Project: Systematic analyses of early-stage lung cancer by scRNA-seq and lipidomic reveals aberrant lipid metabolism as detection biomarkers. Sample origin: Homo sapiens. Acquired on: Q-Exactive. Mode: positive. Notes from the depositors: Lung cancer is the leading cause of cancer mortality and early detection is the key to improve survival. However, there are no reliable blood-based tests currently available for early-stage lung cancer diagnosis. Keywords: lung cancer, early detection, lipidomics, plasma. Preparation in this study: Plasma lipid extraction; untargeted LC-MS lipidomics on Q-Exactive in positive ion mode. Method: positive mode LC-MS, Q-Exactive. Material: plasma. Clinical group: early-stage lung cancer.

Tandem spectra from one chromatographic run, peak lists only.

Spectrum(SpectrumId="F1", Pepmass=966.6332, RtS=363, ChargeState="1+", mzs=np.array([86.0968, 91.9285, 163.0392, 163.1121, 184.0738, 203.1071, 219.1019, 219.1748, 259.1696, 260.1729]), intensities=np.array([9, 9, 60, 14, 34, 18, 100, 19, 98, 11]))

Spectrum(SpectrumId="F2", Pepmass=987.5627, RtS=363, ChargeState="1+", mzs=np.array([86.0972, 91.9323, 125.0004, 184.0738, 185.0770, 791.4360, 912.4909, 913.4872, 914.4973, 987.5546]), intensities=np.array([31, 10, 15, 100, 4, 5, 4, 44, 22, 12]))

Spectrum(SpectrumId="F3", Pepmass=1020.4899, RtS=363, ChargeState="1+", mzs=np.array([86.0973, 91.9331, 98.9850, 125.0003, 184.0737, 185.0774, 1020.4908]), intensities=np.array([22, 3, 4, 13, 100, 5, 18]))

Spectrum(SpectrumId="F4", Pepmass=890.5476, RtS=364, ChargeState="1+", mzs=np.array([73.0292, 86.0975, 91.9318, 125.0001, 184.0738, 515.9565, 569.0155, 590.5947, 704.5341, 890.5389]), intensities=np.array([3, 18, 3, 13, 100, 2, 2, 3, 3, 12]))

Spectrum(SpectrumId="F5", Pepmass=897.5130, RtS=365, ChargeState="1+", mzs=np.array([64.9006, 86.0974, 91.9298, 125.0008, 184.0740, 187.8570, 219.1760, 620.6169, 700.8290, 897.5093]), intensities=np.array([5, 19, 10, 17, 100, 5, 7, 5, 6, 52]))

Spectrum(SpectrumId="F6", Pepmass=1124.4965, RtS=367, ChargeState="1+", mzs=np.array([86.0972, 98.9850, 104.1077, 125.0002, 184.0739, 185.0770, 198.0898, 1088.5125, 1124.4951]), intensities=np.array([25, 6, 2, 15, 100, 2, 5, 9, 14]))

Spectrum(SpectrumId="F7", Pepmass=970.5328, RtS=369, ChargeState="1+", mzs=np.array([71.0736, 86.0972, 125.0003, 184.0738, 185.0777, 897.5123, 970.5355]), intensities=np.array([2, 20, 13, 100, 6, 4, 16]))

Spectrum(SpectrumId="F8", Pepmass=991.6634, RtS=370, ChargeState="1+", mzs=np.array([86.0972, 91.9289, 91.9353, 125.0002, 184.0738, 185.0774, 211.0431, 481.9499, 699.5197, 849.5623]), intensities=np.array([35, 16, 5, 17, 100, 3, 3, 3, 3, 3]))

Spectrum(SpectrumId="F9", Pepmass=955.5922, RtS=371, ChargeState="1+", mzs=np.array([86.0972, 91.9328, 104.1076, 125.0003, 184.0737, 185.0771, 219.1743, 955.5959]), intensities=np.array([20, 6, 3, 15, 100, 5, 6, 41]))

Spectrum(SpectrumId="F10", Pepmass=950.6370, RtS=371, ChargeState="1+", mzs=np.array([86.0971, 125.0004, 184.0738, 188.0840, 203.1075, 259.1696, 259.1975, 260.1713]), intensities=np.array([13, 7, 54, 4, 17, 100, 3, 12]))

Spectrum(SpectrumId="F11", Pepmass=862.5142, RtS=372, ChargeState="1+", mzs=np.array([60.0817, 86.0972, 91.9281, 125.0003, 184.0738, 185.0765, 862.5127]), intensities=np.array([4, 19, 3, 12, 100, 4, 12]))

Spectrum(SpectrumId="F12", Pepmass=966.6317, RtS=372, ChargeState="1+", mzs=np.array([161.0962, 163.1122, 184.0739, 188.0833, 203.1070, 219.1748, 259.1697, 260.1730]), intensities=np.array([2, 2, 6, 3, 18, 6, 100, 11]))

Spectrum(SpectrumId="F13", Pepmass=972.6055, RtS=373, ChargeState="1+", mzs=np.array([86.0971, 125.0003, 184.0738, 185.0775, 219.1745, 301.1781, 369.2045, 443.2391, 938.5917, 939.5916]), intensities=np.array([22, 13, 100, 9, 5, 4, 5, 3, 8, 11]))

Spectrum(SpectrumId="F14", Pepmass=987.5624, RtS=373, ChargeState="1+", mzs=np.array([86.0973, 125.0002, 184.0740, 198.0901, 954.5530, 955.5615, 987.5772]), intensities=np.array([28, 16, 100, 2, 9, 6, 34]))

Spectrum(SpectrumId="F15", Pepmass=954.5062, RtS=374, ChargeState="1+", mzs=np.array([86.0973, 91.9285, 125.0004, 184.0739, 185.0771, 918.5075]), intensities=np.array([19, 2, 13, 100, 4, 4]))

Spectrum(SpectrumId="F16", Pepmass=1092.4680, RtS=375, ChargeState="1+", mzs=np.array([86.0971, 91.9315, 104.1078, 125.0003, 184.0739, 185.0774, 198.0897, 1055.4631, 1056.4757, 1092.4736]), intensities=np.array([24, 12, 2, 14, 100, 3, 2, 3, 8, 24]))

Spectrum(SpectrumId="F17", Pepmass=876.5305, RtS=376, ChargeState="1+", mzs=np.array([86.0972, 124.1627, 125.0001, 184.0738, 185.0777, 198.0897, 876.5262]), intensities=np.array([17, 2, 9, 100, 2, 2, 10]))

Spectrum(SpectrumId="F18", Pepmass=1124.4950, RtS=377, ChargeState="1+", mzs=np.array([86.0973, 98.9850, 125.0001, 184.0738, 185.0774, 1087.5109, 1088.4934, 1089.4995, 1124.5065]), intensities=np.array([26, 2, 15, 100, 6, 4, 7, 4, 12]))

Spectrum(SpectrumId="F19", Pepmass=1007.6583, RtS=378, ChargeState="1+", mzs=np.array([86.0972, 91.9293, 91.9354, 125.0002, 184.0738, 185.0776, 577.4969, 1007.6475]), intensities=np.array([21, 11, 3, 10, 100, 7, 3, 8]))

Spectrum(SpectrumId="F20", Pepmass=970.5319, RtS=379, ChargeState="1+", mzs=np.array([71.0737, 86.0972, 125.0003, 184.0738, 185.0774, 970.5311]), intensities=np.array([2, 20, 13, 100, 6, 17]))

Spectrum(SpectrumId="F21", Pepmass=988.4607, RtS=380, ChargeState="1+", mzs=np.array([71.0740, 86.0972, 91.9298, 104.1076, 125.0003, 184.0738, 185.0770, 988.4490]), intensities=np.array([2, 34, 10, 3, 14, 100, 5, 27]))

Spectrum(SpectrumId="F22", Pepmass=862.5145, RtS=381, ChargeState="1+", mzs=np.array([60.0817, 86.0972, 125.0002, 184.0737, 185.0774, 862.5134]), intensities=np.array([3, 18, 10, 100, 3, 13]))

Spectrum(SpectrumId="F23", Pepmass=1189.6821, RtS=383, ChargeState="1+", mzs=np.array([86.0973, 104.1073, 125.0005, 184.0738, 219.1750, 911.4492, 969.5273, 1161.6649, 1162.6912, 1189.6843]), intensities=np.array([16, 3, 12, 60, 3, 3, 3, 9, 3, 100]))

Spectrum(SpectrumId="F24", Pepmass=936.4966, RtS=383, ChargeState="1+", mzs=np.array([86.0972, 91.9305, 104.1076, 125.0000, 184.0737, 185.0771, 804.9435, 936.5030]), intensities=np.array([23, 2, 2, 12, 100, 6, 2, 17]))

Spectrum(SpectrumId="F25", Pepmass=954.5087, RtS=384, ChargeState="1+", mzs=np.array([86.0972, 91.9317, 104.1075, 125.0002, 184.0738, 185.0772, 219.1755, 259.1697, 260.1728, 369.2046]), intensities=np.array([21, 5, 3, 13, 100, 4, 4, 4, 3, 3]))

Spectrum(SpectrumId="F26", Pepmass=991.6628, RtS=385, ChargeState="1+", mzs=np.array([71.0739, 86.0972, 91.9301, 104.1074, 125.0002, 146.9819, 184.0738, 185.0774, 699.5160, 700.5201]), intensities=np.array([5, 26, 10, 3, 13, 3, 100, 8, 11, 4]))

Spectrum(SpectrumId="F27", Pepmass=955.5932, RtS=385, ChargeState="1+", mzs=np.array([86.0972, 125.0002, 184.0738, 219.1747, 301.1780, 369.2037, 443.2408, 677.4050, 703.4196, 955.5932]), intensities=np.array([13, 7, 56, 10, 5, 7, 3, 5, 3, 100]))

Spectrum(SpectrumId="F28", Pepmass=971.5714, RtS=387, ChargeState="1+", mzs=np.array([71.0735, 86.0972, 104.1077, 107.9539, 125.0003, 184.0738, 185.0774, 897.5143, 898.5187, 971.5652]), intensities=np.array([2, 22, 2, 2, 14, 100, 7, 9, 5, 53]))

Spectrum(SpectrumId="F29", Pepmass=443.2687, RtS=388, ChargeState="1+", mzs=np.array([59.0613, 71.0863, 73.0293, 91.9305, 129.0552, 323.2271, 341.2361, 342.3282, 359.2451, 443.2690]), intensities=np.array([100, 3, 3, 15, 3, 3, 20, 3, 3, 3]))

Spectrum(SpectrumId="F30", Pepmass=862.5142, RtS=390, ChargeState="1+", mzs=np.array([60.0817, 86.0972, 125.0003, 184.0738, 185.0773, 862.5143]), intensities=np.array([3, 18, 10, 100, 3, 12]))

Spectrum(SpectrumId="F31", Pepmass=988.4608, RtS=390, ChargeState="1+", mzs=np.array([71.0738, 86.0972, 91.9310, 104.1077, 125.0004, 184.0738, 185.0772, 988.4540]), intensities=np.array([3, 29, 3, 3, 13, 100, 5, 23]))

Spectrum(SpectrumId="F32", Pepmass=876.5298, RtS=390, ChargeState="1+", mzs=np.array([86.0972, 91.9324, 125.0004, 184.0738, 185.0773, 198.0902, 259.1697, 876.5284]), intensities=np.array([16, 6, 9, 100, 3, 3, 4, 14]))

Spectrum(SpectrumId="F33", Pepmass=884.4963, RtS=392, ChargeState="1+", mzs=np.array([71.0738, 86.0972, 91.9317, 125.0003, 146.9821, 184.0738, 611.4637, 629.4758, 630.4790, 884.4933]), intensities=np.array([7, 39, 9, 9, 19, 100, 6, 57, 19, 35]))

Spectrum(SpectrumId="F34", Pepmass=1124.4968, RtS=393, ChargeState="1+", mzs=np.array([86.0972, 98.9849, 104.1078, 125.0003, 184.0738, 185.0774, 198.0890, 1088.5116, 1089.5168, 1124.5017]), intensities=np.array([24, 3, 3, 16, 100, 5, 3, 6, 3, 13]))

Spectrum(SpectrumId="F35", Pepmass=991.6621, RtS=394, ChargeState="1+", mzs=np.array([71.0737, 86.0972, 91.9310, 104.1076, 125.0002, 146.9824, 184.0738, 185.0779, 699.5160, 700.5175]), intensities=np.array([3, 30, 8, 3, 14, 4, 100, 8, 11, 5]))

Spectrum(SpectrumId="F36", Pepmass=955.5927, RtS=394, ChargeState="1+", mzs=np.array([86.0972, 125.0003, 184.0738, 185.0776, 219.1749, 301.1786, 369.2044, 677.4028, 955.5948]), intensities=np.array([20, 11, 100, 4, 4, 3, 3, 3, 49]))

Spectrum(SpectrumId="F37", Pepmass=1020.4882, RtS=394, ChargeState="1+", mzs=np.array([71.0738, 86.0972, 98.9849, 104.1076, 125.0003, 184.0738, 185.0773, 1020.4872]), intensities=np.array([2, 22, 2, 2, 14, 100, 6, 21]))

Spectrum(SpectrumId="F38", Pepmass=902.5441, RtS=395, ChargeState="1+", mzs=np.array([86.0973, 91.9321, 125.0004, 184.0739, 185.0779, 866.5596, 870.5063, 902.5465]), intensities=np.array([21, 3, 11, 100, 3, 2, 2, 6]))

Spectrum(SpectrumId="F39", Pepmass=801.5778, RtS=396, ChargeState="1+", mzs=np.array([184.0741, 323.2258, 341.2370, 342.2402, 359.2476, 397.2635, 415.2748, 443.2687, 444.2715, 755.5710]), intensities=np.array([8, 29, 100, 12, 28, 6, 7, 42, 6, 6]))

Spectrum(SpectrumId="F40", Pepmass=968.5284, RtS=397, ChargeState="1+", mzs=np.array([86.0972, 104.1077, 125.0003, 184.0738, 185.0773, 259.1695, 260.1732, 932.5436, 968.5327]), intensities=np.array([21, 2, 12, 100, 4, 5, 2, 2, 14]))

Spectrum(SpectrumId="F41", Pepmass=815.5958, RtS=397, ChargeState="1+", mzs=np.array([184.0739, 323.2255, 341.2369, 342.2401, 359.2473, 397.2631, 415.2738, 457.2843, 458.2881, 631.4919]), intensities=np.array([7, 25, 100, 13, 32, 6, 6, 50, 8, 4]))

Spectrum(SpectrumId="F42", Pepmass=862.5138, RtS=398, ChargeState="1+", mzs=np.array([60.0817, 86.0972, 104.1077, 125.0003, 184.0737, 185.0773, 862.5141]), intensities=np.array([4, 19, 2, 11, 100, 3, 11]))

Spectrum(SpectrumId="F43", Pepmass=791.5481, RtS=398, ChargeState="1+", mzs=np.array([184.0738, 323.2258, 341.2369, 342.2403, 359.2474, 397.2629, 415.2738, 433.2389, 663.5249, 755.5725]), intensities=np.array([11, 29, 100, 12, 29, 8, 14, 9, 8, 9]))

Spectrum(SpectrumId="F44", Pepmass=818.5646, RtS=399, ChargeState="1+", mzs=np.array([149.0121, 184.0738, 323.2254, 341.2369, 342.2407, 359.2475, 360.2510, 397.2630, 460.2588, 461.2645]), intensities=np.array([5, 6, 24, 100, 17, 29, 5, 7, 61, 8]))

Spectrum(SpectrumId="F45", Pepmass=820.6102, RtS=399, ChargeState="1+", mzs=np.array([86.0972, 125.0002, 184.0738, 323.2253, 341.2368, 342.2406, 359.2473, 460.2589, 461.2635, 802.5975]), intensities=np.array([18, 9, 100, 4, 18, 13, 6, 8, 11, 8]))

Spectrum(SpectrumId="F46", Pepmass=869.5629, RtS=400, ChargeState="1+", mzs=np.array([184.0739, 323.2256, 341.2369, 342.2402, 359.2473, 397.2631, 415.2740, 511.2563, 512.2596, 869.5693]), intensities=np.array([12, 28, 100, 11, 30, 26, 7, 53, 10, 4]))

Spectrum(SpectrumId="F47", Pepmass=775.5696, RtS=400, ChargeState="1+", mzs=np.array([151.0009, 169.0115, 184.0735, 343.2700, 361.2809, 399.2964, 400.2986, 568.4300, 665.5575, 739.5947]), intensities=np.array([36, 21, 15, 16, 63, 100, 20, 17, 27, 18]))

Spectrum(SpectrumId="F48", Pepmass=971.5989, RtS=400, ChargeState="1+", mzs=np.array([86.0973, 104.1076, 125.0004, 184.0739, 185.0775, 219.1746, 613.4174, 897.5138, 898.5168, 938.5838]), intensities=np.array([19, 3, 13, 100, 7, 3, 4, 12, 7, 3]))

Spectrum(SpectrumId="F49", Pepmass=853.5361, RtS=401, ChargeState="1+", mzs=np.array([131.0020, 149.0124, 184.0739, 228.9687, 246.9798, 323.2249, 341.2369, 359.2466, 495.2313, 496.2346]), intensities=np.array([9, 12, 18, 26, 26, 8, 38, 12, 100, 15]))

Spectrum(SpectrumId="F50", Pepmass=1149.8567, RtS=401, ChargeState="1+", mzs=np.array([184.0738, 323.2258, 341.2369, 342.2404, 359.2475, 397.2635, 415.2745, 755.5721, 791.5483, 792.5522]), intensities=np.array([23, 22, 100, 13, 34, 12, 13, 24, 31, 11]))

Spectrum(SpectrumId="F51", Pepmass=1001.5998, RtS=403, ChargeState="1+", mzs=np.array([86.0972, 125.0001, 184.0738, 203.1069, 259.1695, 260.1729, 381.2979, 643.2933, 644.2967]), intensities=np.array([5, 3, 17, 3, 16, 3, 3, 100, 22]))

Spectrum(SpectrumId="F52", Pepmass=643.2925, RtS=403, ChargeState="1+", mzs=np.array([59.0612, 81.0708, 86.0972, 91.9294, 95.0864, 104.1078, 125.0003, 184.0740, 341.2355, 446.2525]), intensities=np.array([5, 4, 23, 18, 5, 5, 12, 100, 13, 4]))

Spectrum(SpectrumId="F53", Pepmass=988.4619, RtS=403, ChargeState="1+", mzs=np.array([71.0739, 86.0972, 104.1078, 125.0003, 184.0738, 185.0776, 341.2366, 631.4202, 914.4921, 988.4506]), intensities=np.array([3, 31, 4, 17, 100, 6, 4, 2, 3, 23]))

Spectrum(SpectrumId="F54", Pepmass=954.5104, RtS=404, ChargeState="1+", mzs=np.array([86.0972, 91.9299, 104.1077, 125.0003, 184.0738, 185.0769, 954.5021]), intensities=np.array([20, 2, 3, 12, 100, 3, 12]))

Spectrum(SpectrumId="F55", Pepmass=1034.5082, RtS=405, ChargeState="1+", mzs=np.array([86.0972, 91.9320, 98.9851, 104.1077, 125.0003, 184.0738, 185.0775, 1034.5045]), intensities=np.array([22, 3, 3, 4, 15, 100, 6, 19]))

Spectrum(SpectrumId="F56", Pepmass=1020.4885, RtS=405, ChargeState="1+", mzs=np.array([86.0972, 98.9849, 104.1076, 125.0003, 184.0739, 185.0773, 1020.4875]), intensities=np.array([25, 3, 4, 16, 100, 6, 18]))

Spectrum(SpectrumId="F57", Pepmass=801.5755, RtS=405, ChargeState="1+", mzs=np.array([323.2259, 341.2370, 342.2405, 359.2474, 397.2634, 415.2743, 443.2686, 444.2713, 663.5272, 755.5741]), intensities=np.array([30, 100, 13, 30, 8, 8, 45, 7, 5, 5]))

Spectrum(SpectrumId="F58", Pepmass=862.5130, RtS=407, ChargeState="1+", mzs=np.array([60.0817, 86.0972, 125.0002, 184.0738, 185.0769, 862.5154]), intensities=np.array([4, 21, 11, 100, 3, 13]))

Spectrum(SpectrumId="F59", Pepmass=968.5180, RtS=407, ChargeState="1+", mzs=np.array([86.0972, 104.1076, 125.0002, 184.0738, 185.0773, 219.1021, 259.1696, 260.1729, 932.5427, 968.5260]), intensities=np.array([20, 2, 12, 100, 5, 2, 8, 4, 5, 10]))

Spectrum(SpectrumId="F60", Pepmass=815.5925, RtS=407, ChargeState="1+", mzs=np.array([86.0971, 184.0739, 323.2258, 341.2369, 342.2406, 359.2475, 397.2625, 415.2737, 457.2845, 458.2863]), intensities=np.array([9, 19, 24, 100, 11, 32, 7, 6, 58, 7]))

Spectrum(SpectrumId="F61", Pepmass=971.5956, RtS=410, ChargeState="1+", mzs=np.array([86.0972, 125.0004, 184.0739, 185.0772, 219.1746, 858.4412, 897.5127, 898.5173, 938.5865, 971.5893]), intensities=np.array([23, 15, 100, 5, 4, 3, 13, 6, 5, 13]))

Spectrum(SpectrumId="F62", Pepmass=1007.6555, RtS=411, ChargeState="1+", mzs=np.array([86.0973, 91.9276, 91.9338, 125.0004, 140.0685, 163.0394, 184.0738, 185.0777, 259.1695, 1007.6553]), intensities=np.array([26, 3, 8, 14, 3, 3, 100, 4, 7, 5]))

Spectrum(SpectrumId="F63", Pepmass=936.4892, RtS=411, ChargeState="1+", mzs=np.array([86.0972, 91.9318, 125.0003, 184.0739, 185.0770, 900.5084, 936.4894]), intensities=np.array([24, 4, 13, 100, 7, 4, 18]))

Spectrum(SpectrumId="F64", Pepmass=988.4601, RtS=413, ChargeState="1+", mzs=np.array([86.0972, 104.1075, 125.0003, 184.0739, 185.0774, 988.4564]), intensities=np.array([26, 3, 12, 100, 5, 25]))

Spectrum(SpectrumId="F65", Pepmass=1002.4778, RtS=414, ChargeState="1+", mzs=np.array([71.0738, 86.0972, 91.9288, 104.1075, 125.0003, 184.0739, 185.0769, 198.0892, 1002.4756]), intensities=np.array([2, 34, 3, 4, 13, 100, 6, 7, 25]))

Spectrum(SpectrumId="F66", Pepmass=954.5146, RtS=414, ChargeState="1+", mzs=np.array([86.0972, 98.9851, 125.0002, 184.0739, 185.0771, 954.5244]), intensities=np.array([23, 3, 13, 100, 6, 13]))

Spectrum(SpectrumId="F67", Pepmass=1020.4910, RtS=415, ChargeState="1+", mzs=np.array([86.0972, 125.0003, 184.0738, 185.0774, 1020.4864]), intensities=np.array([22, 16, 100, 5, 18]))

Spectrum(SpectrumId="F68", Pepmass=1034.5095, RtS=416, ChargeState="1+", mzs=np.array([86.0972, 91.9304, 98.9848, 125.0005, 184.0739, 185.0778, 1034.5060]), intensities=np.array([23, 6, 2, 12, 100, 5, 18]))

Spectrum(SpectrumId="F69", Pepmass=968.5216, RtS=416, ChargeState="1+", mzs=np.array([86.0972, 91.9282, 125.0002, 184.0739, 185.0771, 259.1701, 260.1729, 931.5426, 932.5387, 968.5252]), intensities=np.array([21, 3, 13, 100, 7, 6, 2, 2, 6, 8]))

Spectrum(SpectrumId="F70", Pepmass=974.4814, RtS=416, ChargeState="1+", mzs=np.array([86.0972, 91.9297, 98.9847, 125.0003, 184.0739, 185.0775, 974.4782]), intensities=np.array([22, 3, 2, 11, 100, 5, 14]))

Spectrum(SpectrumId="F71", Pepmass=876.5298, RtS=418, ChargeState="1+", mzs=np.array([86.0973, 125.0001, 184.0739, 185.0777, 876.5234]), intensities=np.array([18, 9, 100, 2, 11]))

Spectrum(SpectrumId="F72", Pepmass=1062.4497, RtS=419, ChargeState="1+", mzs=np.array([86.0972, 91.9305, 98.9850, 125.0002, 184.0737, 185.0774, 1026.4658, 1062.4432]), intensities=np.array([22, 2, 2, 15, 100, 5, 6, 14]))

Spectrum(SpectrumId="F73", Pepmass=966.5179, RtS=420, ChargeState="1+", mzs=np.array([86.0972, 125.0001, 184.0739, 185.0771, 203.1070, 219.1019, 259.1695, 930.5372, 931.5392, 966.5080]), intensities=np.array([20, 12, 100, 4, 4, 3, 24, 7, 4, 8]))

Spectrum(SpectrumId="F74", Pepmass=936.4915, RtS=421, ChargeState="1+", mzs=np.array([86.0972, 91.9334, 125.0004, 184.0739, 185.0777, 900.5054, 936.4957]), intensities=np.array([25, 4, 13, 100, 7, 3, 13]))

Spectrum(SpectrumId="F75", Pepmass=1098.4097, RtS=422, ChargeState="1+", mzs=np.array([86.0972, 91.9279, 91.9339, 98.9850, 104.1075, 125.0002, 184.0739, 185.0771, 198.0898, 1098.4177]), intensities=np.array([30, 3, 3, 2, 3, 15, 100, 7, 5, 29]))

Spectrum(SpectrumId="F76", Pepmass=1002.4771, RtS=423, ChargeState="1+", mzs=np.array([71.0738, 86.0972, 104.1077, 125.0003, 139.0159, 184.0739, 185.0775, 198.0896, 1002.4771]), intensities=np.array([3, 32, 3, 15, 3, 100, 6, 10, 28]))

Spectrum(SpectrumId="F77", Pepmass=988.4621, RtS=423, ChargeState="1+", mzs=np.array([71.0738, 86.0972, 104.1077, 125.0003, 184.0739, 185.0769, 988.4615]), intensities=np.array([3, 24, 3, 14, 100, 6, 20]))

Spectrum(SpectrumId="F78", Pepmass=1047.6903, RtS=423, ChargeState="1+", mzs=np.array([86.0972, 98.9848, 125.0004, 184.0739, 185.0773, 198.0895]), intensities=np.array([28, 4, 14, 100, 5, 5]))

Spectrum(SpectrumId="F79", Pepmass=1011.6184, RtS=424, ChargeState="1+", mzs=np.array([86.0972, 91.9300, 125.0011, 184.0738, 185.0782, 203.1439, 219.1748, 220.1791, 733.4382, 1011.6205]), intensities=np.array([15, 7, 8, 51, 2, 2, 39, 3, 3, 100]))

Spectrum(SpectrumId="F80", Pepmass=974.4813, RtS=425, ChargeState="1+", mzs=np.array([71.0739, 86.0972, 125.0003, 184.0739, 185.0774, 974.4800]), intensities=np.array([2, 21, 12, 100, 6, 13]))

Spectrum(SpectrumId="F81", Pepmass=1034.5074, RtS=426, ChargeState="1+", mzs=np.array([86.0972, 91.9313, 98.9847, 104.1075, 125.0003, 184.0739, 185.0776, 1034.5065]), intensities=np.array([25, 3, 3, 2, 15, 100, 5, 19]))

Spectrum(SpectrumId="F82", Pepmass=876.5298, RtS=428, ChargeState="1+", mzs=np.array([86.0972, 125.0003, 184.0738, 185.0772, 876.5285]), intensities=np.array([18, 10, 100, 3, 11]))

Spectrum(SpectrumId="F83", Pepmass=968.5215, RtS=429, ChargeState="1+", mzs=np.array([86.0972, 104.1076, 125.0003, 184.0738, 185.0774, 259.1703, 260.1732, 931.5312, 932.5339, 968.5198]), intensities=np.array([22, 2, 14, 100, 5, 5, 3, 2, 4, 8]))

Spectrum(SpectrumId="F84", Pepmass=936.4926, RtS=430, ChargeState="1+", mzs=np.array([71.0736, 86.0971, 91.9312, 125.0002, 184.0738, 185.0772, 900.5049, 936.4959]), intensities=np.array([3, 27, 7, 12, 100, 6, 3, 14]))

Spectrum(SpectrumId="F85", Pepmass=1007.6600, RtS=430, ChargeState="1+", mzs=np.array([86.0971, 91.9311, 107.0497, 125.0005, 149.0599, 163.1121, 184.0738, 185.0771, 219.1753, 321.1320]), intensities=np.array([27, 9, 2, 14, 3, 7, 100, 6, 8, 3]))

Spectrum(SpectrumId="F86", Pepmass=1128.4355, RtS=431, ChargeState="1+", mzs=np.array([86.0972, 98.9848, 104.1077, 125.0004, 184.0738, 185.0771, 198.0889, 1128.4420]), intensities=np.array([25, 4, 4, 17, 100, 7, 4, 20]))

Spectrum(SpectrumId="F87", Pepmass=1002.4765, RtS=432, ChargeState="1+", mzs=np.array([71.0740, 86.0972, 98.9846, 104.1074, 125.0003, 139.0155, 184.0738, 185.0774, 198.0894, 1002.4768]), intensities=np.array([3, 27, 2, 2, 14, 2, 100, 5, 7, 33]))

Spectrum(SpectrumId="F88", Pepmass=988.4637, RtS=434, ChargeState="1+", mzs=np.array([86.0972, 125.0002, 184.0738, 185.0777, 988.4615]), intensities=np.array([23, 17, 100, 5, 16]))

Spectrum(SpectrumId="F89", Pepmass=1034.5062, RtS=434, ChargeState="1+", mzs=np.array([86.0972, 91.9300, 98.9844, 125.0003, 184.0738, 185.0775, 1034.5055]), intensities=np.array([25, 3, 2, 14, 100, 7, 24]))

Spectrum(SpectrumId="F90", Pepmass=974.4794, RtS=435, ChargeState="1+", mzs=np.array([86.0972, 91.9319, 125.0004, 184.0738, 185.0775, 974.4818]), intensities=np.array([22, 6, 14, 100, 6, 16]))

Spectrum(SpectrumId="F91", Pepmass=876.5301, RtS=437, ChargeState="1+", mzs=np.array([86.0972, 125.0003, 184.0738, 185.0776, 876.5312]), intensities=np.array([18, 11, 100, 2, 13]))

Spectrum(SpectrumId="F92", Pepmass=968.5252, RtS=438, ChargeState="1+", mzs=np.array([86.0972, 91.9292, 104.1080, 125.0003, 184.0739, 185.0775, 198.0896, 259.1693, 932.5425, 968.5358]), intensities=np.array([20, 2, 3, 11, 100, 5, 2, 4, 5, 9]))

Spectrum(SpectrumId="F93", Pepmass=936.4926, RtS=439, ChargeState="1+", mzs=np.array([86.0972, 91.9315, 125.0002, 184.0738, 185.0778, 878.5272, 900.5112, 936.4932]), intensities=np.array([25, 3, 12, 100, 5, 3, 4, 16]))

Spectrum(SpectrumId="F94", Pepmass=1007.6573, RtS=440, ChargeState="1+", mzs=np.array([71.0738, 86.0972, 91.9326, 104.1078, 125.0001, 184.0738, 185.0774, 198.0893]), intensities=np.array([2, 28, 5, 2, 16, 100, 6, 5]))

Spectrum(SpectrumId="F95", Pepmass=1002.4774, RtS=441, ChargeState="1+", mzs=np.array([71.0740, 86.0972, 98.9852, 104.1082, 125.0003, 139.0155, 184.0738, 185.0771, 198.0893, 1002.4764]), intensities=np.array([3, 31, 3, 2, 16, 4, 100, 4, 7, 29]))

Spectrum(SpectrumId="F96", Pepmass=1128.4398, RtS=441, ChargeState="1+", mzs=np.array([86.0972, 91.9297, 98.9849, 104.1076, 125.0002, 184.0739, 185.0773, 1092.4447, 1128.4348]), intensities=np.array([23, 9, 4, 5, 16, 100, 6, 4, 23]))

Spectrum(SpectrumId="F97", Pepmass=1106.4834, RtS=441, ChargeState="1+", mzs=np.array([86.0972, 91.9301, 104.1077, 125.0006, 184.0738, 185.0772, 198.0894, 1070.4873, 1071.4875, 1106.4957]), intensities=np.array([25, 6, 3, 17, 100, 6, 8, 5, 2, 18]))

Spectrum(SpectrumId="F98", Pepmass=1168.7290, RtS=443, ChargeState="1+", mzs=np.array([91.9284, 163.0390, 184.0738, 188.0837, 203.1071, 219.1023, 219.1745, 259.1696, 260.1734, 703.2748]), intensities=np.array([7, 8, 14, 6, 21, 9, 5, 100, 11, 4]))

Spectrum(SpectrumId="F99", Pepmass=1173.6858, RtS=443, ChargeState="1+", mzs=np.array([86.0972, 91.9323, 125.0005, 184.0740, 198.0901, 219.1745, 895.4671, 1145.6882, 1146.6903, 1173.6884]), intensities=np.array([13, 5, 7, 35, 4, 8, 3, 9, 5, 100]))

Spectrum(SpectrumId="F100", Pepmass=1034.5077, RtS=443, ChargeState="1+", mzs=np.array([86.0972, 91.9330, 98.9848, 125.0003, 184.0737, 185.0774, 1034.5057]), intensities=np.array([23, 2, 4, 15, 100, 6, 20]))
